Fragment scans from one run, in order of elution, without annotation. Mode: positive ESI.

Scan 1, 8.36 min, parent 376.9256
{375.215, 999}, {358.232, 433}, {350.991, 456}, {344.904, 425}, {328.930, 440}, {321.104, 425}, {309.024, 425}, {274.915, 409}, {246.025, 433}, {245.741, 385}, {241.014, 433}, {227.095, 472}, {226.966, 401}, {213.047, 425}, {198.973, 440}, {183.115, 519}, {174.993, 378}, {152.038, 417}.

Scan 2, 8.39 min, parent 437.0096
{437.014, 999}, {435.201, 657}, {425.165, 509}, {388.888, 647}, {378.431, 611}, {351.670, 574}, {337.030, 546}, {334.963, 749}, {334.756, 518}, {333.989, 574}, {332.348, 500}, {332.123, 546}, {299.085, 647}, {291.007, 500}, {290.902, 592}, {244.892, 592}, {186.004, 592}, {176.076, 500}.

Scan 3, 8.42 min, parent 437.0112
{418.508, 908}, {406.017, 802}, {395.892, 939}, {372.693, 908}, {361.402, 772}, {350.259, 908}, {338.942, 772}, {332.374, 924}, {331.008, 802}, {310.134, 757}, {306.966, 999}, {280.887, 772}, {270.965, 833}, {267.061, 772}, {263.873, 939}, {261.013, 939}, {260.002, 757}, {125.061, 787}.

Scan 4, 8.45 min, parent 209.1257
{185.066, 259}, {184.962, 259}, {172.999, 254}, {172.968, 314}, {168.987, 264}, {161.001, 449}, {158.033, 250}, {151.021, 291}, {145.021, 278}, {142.982, 254}, {134.951, 472}, {134.045, 259}, {133.977, 999}, {132.848, 301}, {116.952, 240}, {114.103, 259}, {110.061, 439}, {92.001, 273}.

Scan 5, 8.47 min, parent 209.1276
{175.129, 361}, {172.991, 289}, {172.970, 560}, {167.067, 311}, {163.971, 372}, {152.930, 322}, {149.991, 339}, {149.062, 289}, {142.986, 611}, {139.004, 289}, {136.938, 316}, {136.062, 372}, {135.018, 300}, {134.940, 283}, {133.982, 316}, {124.975, 344}, {115.970, 999}, {108.952, 316}.

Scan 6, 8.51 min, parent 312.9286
{311.113, 999}, {299.952, 440}, {296.914, 719}, {296.872, 466}, {294.919, 957}, {292.923, 457}, {291.900, 440}, {290.976, 457}, {276.913, 999}, {272.886, 440}, {240.928, 491}, {217.112, 474}, {186.986, 457}, {168.969, 449}, {150.064, 440}, {135.000, 525}, {127.053, 449}, {89.979, 491}.

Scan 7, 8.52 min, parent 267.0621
{267.060, 999}, {236.015, 539}, {234.009, 450}, {228.959, 470}, {217.007, 480}, {216.966, 480}, {170.049, 519}, {163.980, 490}, {161.961, 490}, {158.075, 490}, {152.965, 480}, {146.077, 568}, {137.062, 450}, {137.045, 519}, {120.016, 548}, {119.012, 441}, {117.076, 578}, {110.981, 548}.

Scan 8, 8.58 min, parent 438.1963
{420.911, 888}, {390.372, 860}, {381.343, 708}, {372.397, 958}, {368.891, 749}, {367.879, 819}, {361.013, 736}, {353.877, 763}, {345.995, 666}, {342.075, 832}, {340.348, 903}, {338.072, 999}, {307.070, 666}, {300.996, 916}, {267.103, 819}, {211.000, 694}, {192.064, 680}, {147.001, 680}.

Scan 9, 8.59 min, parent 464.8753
{432.204, 527}, {418.251, 463}, {410.855, 999}, {398.864, 545}, {382.266, 509}, {376.005, 490}, {360.937, 445}, {358.045, 472}, {341.994, 527}, {325.973, 572}, {280.130, 463}, {276.147, 454}, {261.025, 536}, {244.963, 454}, {216.989, 490}, {211.992, 509}, {160.986, 463}, {156.985, 518}.

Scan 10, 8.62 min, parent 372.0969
{362.037, 417}, {356.863, 370}, {355.909, 397}, {354.882, 999}, {333.937, 370}, {332.989, 384}, {317.073, 397}, {297.096, 364}, {295.129, 377}, {289.976, 470}, {272.068, 417}, {269.013, 377}, {262.933, 404}, {242.000, 384}, {234.078, 384}, {180.956, 404}, {178.963, 377}, {100.973, 377}.

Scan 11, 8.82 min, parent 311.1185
{311.119, 223}, {295.911, 263}, {295.084, 243}, {294.917, 999}, {291.020, 215}, {290.896, 207}, {289.056, 219}, {276.909, 541}, {268.929, 219}, {258.902, 255}, {232.018, 235}, {227.068, 342}, {211.998, 203}, {185.900, 207}, {166.079, 203}, {161.999, 219}, {161.944, 227}, {160.079, 207}.

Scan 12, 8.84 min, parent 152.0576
{152.061, 187}, {135.947, 210}, {134.945, 999}, {133.976, 170}, {133.013, 244}, {118.921, 153}, {118.029, 278}, {116.934, 221}, {112.969, 329}, {97.961, 307}.

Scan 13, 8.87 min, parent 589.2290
{579.166, 637}, {552.762, 442}, {511.866, 424}, {511.425, 513}, {509.098, 486}, {495.462, 442}, {490.934, 521}, {483.763, 521}, {454.196, 424}, {391.480, 495}, {358.964, 424}, {330.700, 416}, {209.043, 504}, {208.034, 654}, {190.110, 424}, {186.055, 999}, {137.068, 557}, {133.052, 416}.

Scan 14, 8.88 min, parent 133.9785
{133.979, 999}, {126.974, 196}, {126.026, 121}, {124.996, 87}, {124.975, 335}, {115.970, 306}, {106.991, 243}, {106.962, 289}, {97.958, 283}, {96.997, 300}, {92.022, 243}, {91.999, 364}, {88.950, 219}.

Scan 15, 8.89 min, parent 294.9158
{278.140, 316}, {277.183, 443}, {277.147, 387}, {276.146, 999}, {272.049, 311}, {260.931, 520}, {259.004, 301}, {258.132, 347}, {227.959, 301}, {207.964, 321}, {172.963, 285}, {168.105, 316}, {161.056, 398}, {156.981, 601}, {144.102, 316}, {138.972, 301}, {130.044, 306}, {115.041, 316}.

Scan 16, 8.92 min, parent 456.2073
{447.954, 611}, {445.458, 577}, {439.211, 721}, {437.877, 555}, {428.059, 588}, {427.899, 599}, {407.652, 577}, {384.317, 566}, {373.453, 621}, {368.914, 621}, {331.167, 533}, {286.125, 555}, {276.145, 999}, {250.909, 599}, {230.155, 566}, {169.088, 611}, {156.086, 633}, {138.055, 621}.

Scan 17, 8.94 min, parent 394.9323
{390.996, 491}, {378.949, 694}, {378.910, 626}, {377.109, 491}, {376.924, 533}, {360.894, 466}, {358.927, 567}, {335.884, 457}, {312.927, 457}, {294.954, 559}, {294.920, 593}, {276.938, 770}, {264.922, 576}, {252.063, 567}, {216.998, 508}, {185.034, 457}, {174.992, 813}, {138.972, 999}.

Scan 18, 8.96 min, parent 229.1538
{229.156, 811}, {227.120, 534}, {212.913, 475}, {211.058, 475}, {211.008, 495}, {202.947, 485}, {197.126, 554}, {189.028, 583}, {174.987, 999}, {169.029, 504}, {167.965, 544}, {167.100, 445}, {166.066, 554}, {158.974, 534}, {154.026, 554}, {153.023, 485}, {140.071, 455}, {85.921, 524}.

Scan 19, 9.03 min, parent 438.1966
{423.121, 694}, {414.001, 777}, {409.417, 943}, {402.096, 736}, {397.412, 805}, {384.135, 736}, {374.411, 721}, {363.423, 805}, {354.263, 999}, {343.988, 708}, {331.917, 763}, {331.891, 999}, {329.075, 708}, {285.266, 749}, {271.885, 694}, {243.869, 721}, {193.901, 749}, {189.135, 777}.

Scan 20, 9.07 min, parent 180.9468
{178.971, 306}, {164.970, 319}, {161.996, 331}, {159.972, 374}, {156.022, 337}, {145.959, 349}, {141.961, 999}, {138.979, 313}, {138.013, 392}, {134.945, 509}, {132.024, 441}, {131.044, 337}, {130.089, 368}, {122.062, 319}, {115.958, 300}, {114.966, 355}, {101.023, 355}, {99.009, 300}.

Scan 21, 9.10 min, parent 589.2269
{524.375, 264}, {490.928, 328}, {482.875, 264}, {480.444, 296}, {475.488, 280}, {470.459, 275}, {468.887, 270}, {455.939, 349}, {445.945, 333}, {416.362, 312}, {368.916, 285}, {350.392, 296}, {333.122, 291}, {333.018, 259}, {331.322, 307}, {269.098, 301}, {208.042, 280}, {186.054, 999}.

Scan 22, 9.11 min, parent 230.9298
{202.031, 398}, {198.138, 398}, {189.001, 523}, {184.012, 929}, {182.932, 351}, {172.017, 382}, {169.942, 382}, {166.084, 632}, {162.009, 351}, {160.935, 382}, {159.993, 390}, {156.114, 531}, {133.036, 414}, {123.121, 429}, {118.085, 999}, {115.975, 343}, {113.962, 351}, {110.973, 421}.

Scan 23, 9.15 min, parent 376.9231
{340.107, 521}, {335.036, 627}, {331.008, 638}, {327.929, 670}, {323.658, 531}, {322.908, 542}, {317.917, 521}, {307.949, 531}, {270.114, 531}, {261.019, 755}, {259.029, 988}, {253.030, 627}, {234.956, 553}, {215.075, 531}, {213.021, 648}, {154.835, 574}, {152.059, 638}, {138.970, 999}.

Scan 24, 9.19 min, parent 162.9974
{161.069, 430}, {156.974, 570}, {154.956, 401}, {142.991, 514}, {138.968, 392}, {136.000, 644}, {134.983, 430}, {134.939, 868}, {133.979, 999}, {130.021, 598}, {124.973, 924}, {122.933, 504}, {120.021, 392}, {115.968, 476}, {110.978, 420}, {106.993, 486}, {98.965, 514}, {88.950, 579}.

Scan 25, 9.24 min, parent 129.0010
{126.026, 544}, {118.003, 632}, {116.932, 784}, {110.973, 999}, {110.006, 544}, {105.863, 619}, {104.942, 303}.

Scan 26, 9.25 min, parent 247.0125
{245.165, 420}, {219.044, 445}, {211.997, 453}, {207.136, 512}, {198.001, 428}, {188.997, 739}, {186.967, 646}, {184.001, 537}, {174.992, 470}, {165.981, 411}, {160.997, 697}, {156.984, 999}, {156.032, 437}, {147.976, 495}, {147.117, 462}, {137.064, 428}, {133.005, 479}, {110.977, 739}.

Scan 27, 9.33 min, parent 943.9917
{943.983, 999}, {941.910, 278}, {883.579, 311}, {847.203, 245}, {801.861, 225}, {793.448, 344}, {775.044, 318}, {751.865, 205}, {732.903, 298}, {728.925, 251}, {706.573, 324}, {660.749, 251}, {651.433, 251}, {621.531, 284}, {614.808, 318}, {613.000, 337}, {545.079, 225}, {458.409, 284}.

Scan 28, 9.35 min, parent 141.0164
{137.012, 714}, {135.944, 238}, {134.972, 761}, {134.942, 507}, {133.982, 999}, {116.928, 809}, {112.087, 824}, {110.974, 682}, {108.962, 127}, {107.050, 745}, {94.026, 571}, {84.995, 888}.

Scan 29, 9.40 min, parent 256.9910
{256.994, 999}, {253.004, 361}, {239.088, 296}, {238.975, 622}, {236.951, 311}, {225.059, 271}, {217.944, 417}, {215.918, 271}, {210.986, 974}, {209.041, 291}, {197.042, 492}, {196.964, 306}, {192.971, 743}, {179.067, 276}, {174.990, 642}, {151.106, 291}, {149.019, 286}, {142.022, 331}.

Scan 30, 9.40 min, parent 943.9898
{943.993, 999}, {941.386, 199}, {932.645, 162}, {928.224, 52}, {922.006, 73}, {823.559, 52}, {817.324, 110}, {810.273, 235}, {808.740, 110}, {784.412, 277}, {752.804, 131}, {705.950, 152}, {701.571, 209}, {669.817, 178}, {636.824, 167}, {627.953, 194}, {588.858, 131}, {101.069, 125}.

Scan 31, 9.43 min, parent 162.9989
{152.947, 304}, {147.001, 392}, {144.024, 328}, {143.987, 488}, {142.985, 879}, {141.085, 416}, {141.028, 424}, {136.016, 424}, {133.980, 999}, {132.001, 519}, {124.974, 855}, {121.958, 384}, {117.886, 320}, {116.968, 416}, {115.969, 392}, {113.030, 599}, {110.939, 288}, {99.949, 480}.

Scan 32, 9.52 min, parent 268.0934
{266.106, 335}, {244.086, 412}, {224.997, 356}, {220.905, 335}, {204.876, 440}, {198.960, 713}, {197.928, 398}, {197.054, 538}, {193.000, 405}, {179.070, 384}, {179.038, 482}, {149.048, 363}, {138.962, 398}, {137.046, 999}, {136.083, 335}, {136.067, 398}, {134.937, 552}, {46.987, 335}.

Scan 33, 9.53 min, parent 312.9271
{312.928, 410}, {294.917, 700}, {291.906, 200}, {291.054, 188}, {276.909, 999}, {272.917, 175}, {266.960, 165}, {258.893, 264}, {257.952, 226}, {255.971, 178}, {249.070, 188}, {241.943, 185}, {233.976, 181}, {217.060, 165}, {216.035, 216}, {215.022, 165}, {156.978, 175}, {151.052, 185}.

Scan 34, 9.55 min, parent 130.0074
{128.018, 539}, {124.047, 394}, {118.001, 329}, {117.055, 421}, {116.930, 999}, {110.977, 552}, {110.076, 657}, {110.009, 513}, {98.970, 631}, {92.949, 526}, {68.015, 66}, {66.984, 670}.

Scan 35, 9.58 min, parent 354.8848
{334.067, 353}, {330.410, 360}, {327.907, 442}, {317.906, 408}, {316.677, 387}, {315.885, 367}, {309.094, 619}, {308.133, 435}, {291.974, 421}, {291.895, 387}, {290.050, 333}, {287.995, 374}, {274.128, 333}, {246.140, 353}, {244.919, 401}, {230.098, 333}, {194.913, 999}, {171.957, 353}.

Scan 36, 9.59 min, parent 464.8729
{445.165, 662}, {412.143, 597}, {406.849, 999}, {400.979, 532}, {400.382, 554}, {392.881, 554}, {384.024, 662}, {377.688, 576}, {372.896, 586}, {367.375, 532}, {359.898, 586}, {357.980, 543}, {350.858, 782}, {323.218, 521}, {280.066, 521}, {275.113, 771}, {254.889, 652}, {213.883, 684}.

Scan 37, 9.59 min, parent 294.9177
{287.101, 310}, {277.148, 488}, {276.143, 999}, {274.043, 281}, {273.964, 272}, {272.949, 258}, {258.133, 624}, {257.066, 281}, {250.955, 277}, {232.945, 258}, {230.144, 558}, {212.124, 502}, {197.942, 263}, {152.112, 263}, {132.100, 370}, {114.073, 281}, {102.055, 253}, {98.101, 263}.

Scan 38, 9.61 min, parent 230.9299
{221.926, 662}, {212.984, 614}, {212.917, 782}, {206.034, 698}, {200.945, 602}, {196.942, 614}, {194.933, 638}, {194.911, 650}, {191.940, 734}, {190.969, 638}, {190.061, 602}, {186.929, 999}, {174.961, 866}, {165.110, 602}, {158.093, 686}, {152.076, 686}, {144.959, 614}, {132.082, 674}.

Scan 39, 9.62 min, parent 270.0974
{268.095, 369}, {266.934, 393}, {258.932, 418}, {238.085, 442}, {233.046, 540}, {221.932, 401}, {219.990, 360}, {216.925, 442}, {210.045, 450}, {203.898, 360}, {193.003, 369}, {189.015, 483}, {187.893, 385}, {180.950, 410}, {175.997, 360}, {159.002, 450}, {138.083, 401}, {137.045, 999}.

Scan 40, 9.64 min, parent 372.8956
{372.900, 284}, {370.196, 254}, {356.878, 357}, {355.892, 233}, {355.163, 220}, {354.889, 999}, {348.884, 263}, {340.350, 289}, {337.078, 241}, {336.875, 426}, {318.868, 340}, {306.082, 233}, {302.084, 301}, {296.933, 250}, {239.933, 224}, {230.106, 263}, {209.994, 220}, {179.116, 228}.

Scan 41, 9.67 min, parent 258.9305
{256.119, 512}, {239.994, 537}, {238.917, 437}, {238.069, 437}, {234.949, 579}, {228.933, 428}, {227.962, 470}, {222.938, 579}, {217.863, 428}, {217.022, 437}, {203.912, 445}, {189.984, 462}, {183.978, 445}, {182.981, 705}, {172.973, 999}, {164.084, 428}, {154.909, 579}, {142.974, 453}.

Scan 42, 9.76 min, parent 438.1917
{414.884, 538}, {396.887, 999}, {395.361, 560}, {391.822, 867}, {379.417, 549}, {353.966, 680}, {351.159, 724}, {350.031, 637}, {338.344, 746}, {332.010, 637}, {315.846, 560}, {293.052, 604}, {240.104, 593}, {230.011, 724}, {212.928, 692}, {197.031, 692}, {155.069, 527}, {112.081, 604}.

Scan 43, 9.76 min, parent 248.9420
{236.947, 500}, {235.908, 617}, {234.948, 999}, {232.960, 638}, {232.924, 617}, {214.916, 786}, {194.985, 606}, {194.907, 946}, {183.078, 531}, {163.966, 553}, {163.908, 627}, {162.037, 584}, {161.001, 638}, {158.055, 478}, {146.945, 638}, {146.074, 478}, {145.952, 489}, {107.071, 584}.

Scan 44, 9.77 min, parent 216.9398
{205.075, 593}, {200.907, 552}, {191.935, 572}, {183.024, 531}, {182.933, 916}, {173.992, 552}, {164.917, 593}, {158.994, 635}, {155.920, 656}, {155.037, 718}, {152.945, 531}, {138.967, 999}, {137.980, 656}, {117.945, 635}, {116.071, 531}, {108.013, 520}, {99.947, 531}, {97.062, 572}.

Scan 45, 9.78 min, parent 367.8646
{362.059, 608}, {346.224, 566}, {343.079, 536}, {340.865, 525}, {339.398, 608}, {328.995, 525}, {313.057, 999}, {310.932, 525}, {299.996, 566}, {299.008, 598}, {291.868, 556}, {291.006, 505}, {279.066, 536}, {278.856, 546}, {269.242, 618}, {268.867, 515}, {242.052, 814}, {226.053, 587}.

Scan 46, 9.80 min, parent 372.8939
{372.894, 354}, {356.891, 344}, {356.100, 317}, {355.889, 719}, {354.883, 999}, {353.959, 333}, {353.884, 285}, {351.867, 333}, {342.380, 296}, {336.883, 486}, {326.849, 275}, {319.042, 428}, {308.738, 354}, {288.069, 312}, {256.072, 291}, {253.900, 291}, {237.156, 322}, {182.097, 301}.

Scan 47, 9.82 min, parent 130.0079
{127.012, 643}, {120.920, 559}, {120.001, 999}, {116.930, 423}, {115.001, 745}.

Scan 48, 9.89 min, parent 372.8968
{354.886, 999}, {345.426, 519}, {337.875, 534}, {336.867, 488}, {328.895, 458}, {313.730, 381}, {310.008, 488}, {288.911, 389}, {276.984, 374}, {275.108, 397}, {265.205, 366}, {250.963, 404}, {248.947, 511}, {231.074, 389}, {201.032, 496}, {188.851, 374}, {152.034, 473}, {147.074, 389}.

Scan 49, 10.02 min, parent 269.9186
{257.937, 617}, {246.962, 568}, {246.075, 519}, {245.907, 676}, {244.982, 490}, {231.930, 607}, {230.991, 500}, {230.927, 999}, {221.923, 891}, {208.010, 685}, {205.149, 500}, {192.025, 509}, {185.903, 607}, {159.001, 529}, {140.034, 637}, {136.060, 872}, {122.955, 480}, {115.939, 529}.

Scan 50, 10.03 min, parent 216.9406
{207.082, 659}, {206.013, 534}, {201.111, 534}, {200.947, 514}, {194.945, 960}, {193.066, 514}, {192.933, 504}, {191.944, 621}, {181.041, 504}, {173.934, 999}, {172.017, 582}, {170.962, 514}, {142.982, 582}, {136.938, 592}, {135.967, 543}, {113.060, 766}, {104.066, 524}, {98.983, 514}.

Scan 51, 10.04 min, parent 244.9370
{244.940, 999}, {239.934, 937}, {235.051, 552}, {231.933, 614}, {227.107, 572}, {225.101, 603}, {223.927, 593}, {210.989, 614}, {208.770, 593}, {203.923, 541}, {186.899, 552}, {185.903, 666}, {180.943, 874}, {175.968, 614}, {173.934, 562}, {167.080, 562}, {154.024, 541}, {134.947, 531}.

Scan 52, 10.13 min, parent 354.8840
{323.000, 552}, {309.125, 541}, {300.902, 624}, {299.892, 708}, {294.865, 541}, {288.728, 541}, {283.997, 541}, {278.916, 541}, {259.949, 791}, {230.933, 999}, {224.883, 624}, {220.905, 531}, {212.920, 645}, {194.912, 958}, {194.070, 603}, {153.028, 583}, {120.081, 531}, {103.034, 510}.

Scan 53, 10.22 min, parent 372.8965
{372.901, 686}, {355.884, 521}, {354.887, 999}, {351.368, 331}, {336.877, 693}, {323.815, 349}, {318.869, 521}, {305.907, 325}, {293.880, 313}, {286.977, 355}, {285.024, 386}, {272.177, 337}, {270.120, 398}, {265.105, 313}, {261.916, 319}, {248.070, 386}, {134.942, 398}, {115.041, 319}.

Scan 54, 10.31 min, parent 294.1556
{294.152, 181}, {276.140, 999}, {262.916, 132}, {260.947, 127}, {260.908, 130}, {259.952, 146}, {255.935, 158}, {253.925, 122}, {248.156, 134}, {242.921, 155}, {230.140, 141}, {219.017, 134}, {206.886, 122}, {197.941, 139}, {169.067, 137}, {158.936, 130}, {143.062, 127}, {127.041, 155}.

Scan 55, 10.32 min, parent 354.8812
{338.084, 490}, {329.211, 437}, {312.163, 419}, {311.672, 526}, {311.138, 482}, {309.863, 419}, {309.072, 526}, {308.915, 571}, {284.020, 482}, {276.933, 419}, {272.058, 500}, {269.924, 464}, {230.925, 500}, {212.913, 999}, {194.911, 972}, {184.782, 473}, {124.004, 464}, {121.919, 490}.

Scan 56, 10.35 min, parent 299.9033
{290.901, 468}, {277.063, 450}, {269.917, 468}, {252.909, 486}, {248.997, 495}, {248.088, 450}, {242.897, 522}, {241.901, 558}, {239.938, 513}, {234.907, 999}, {230.928, 477}, {221.926, 504}, {209.889, 486}, {209.023, 450}, {188.984, 486}, {164.081, 513}, {148.967, 441}, {138.967, 468}.

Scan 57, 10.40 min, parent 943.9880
{944.001, 999}, {929.230, 403}, {906.782, 358}, {875.242, 422}, {858.120, 458}, {833.147, 339}, {812.256, 339}, {785.365, 266}, {781.580, 403}, {777.893, 578}, {764.382, 266}, {755.687, 293}, {725.655, 321}, {707.150, 266}, {706.040, 284}, {694.312, 302}, {559.143, 266}, {229.029, 385}.

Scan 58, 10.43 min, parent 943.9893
{933.625, 500}, {898.164, 620}, {895.597, 379}, {895.121, 545}, {878.729, 379}, {852.730, 151}, {822.712, 696}, {815.229, 606}, {801.784, 651}, {800.169, 515}, {719.034, 999}, {629.325, 545}, {609.481, 348}, {381.124, 469}, {320.091, 469}, {123.964, 76}.

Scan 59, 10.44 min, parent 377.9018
{376.172, 785}, {373.888, 581}, {352.880, 520}, {348.259, 530}, {339.901, 622}, {333.128, 612}, {330.388, 999}, {320.006, 530}, {281.903, 591}, {280.983, 560}, {259.018, 500}, {236.874, 530}, {198.068, 652}, {190.084, 662}, {189.127, 622}, {179.216, 530}, {103.050, 601}, {70.985, 693}.

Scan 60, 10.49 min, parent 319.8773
{317.290, 526}, {312.020, 526}, {308.913, 936}, {307.883, 526}, {299.903, 589}, {294.963, 558}, {291.102, 558}, {291.071, 768}, {290.925, 536}, {283.083, 579}, {260.917, 558}, {258.113, 558}, {255.049, 526}, {249.101, 568}, {247.056, 568}, {241.076, 599}, {239.150, 547}, {232.937, 999}.

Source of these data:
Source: Mus musculus
Instrument: maXis
Material: cecum
Data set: Autism MIA mouse model 20140808
MassIVE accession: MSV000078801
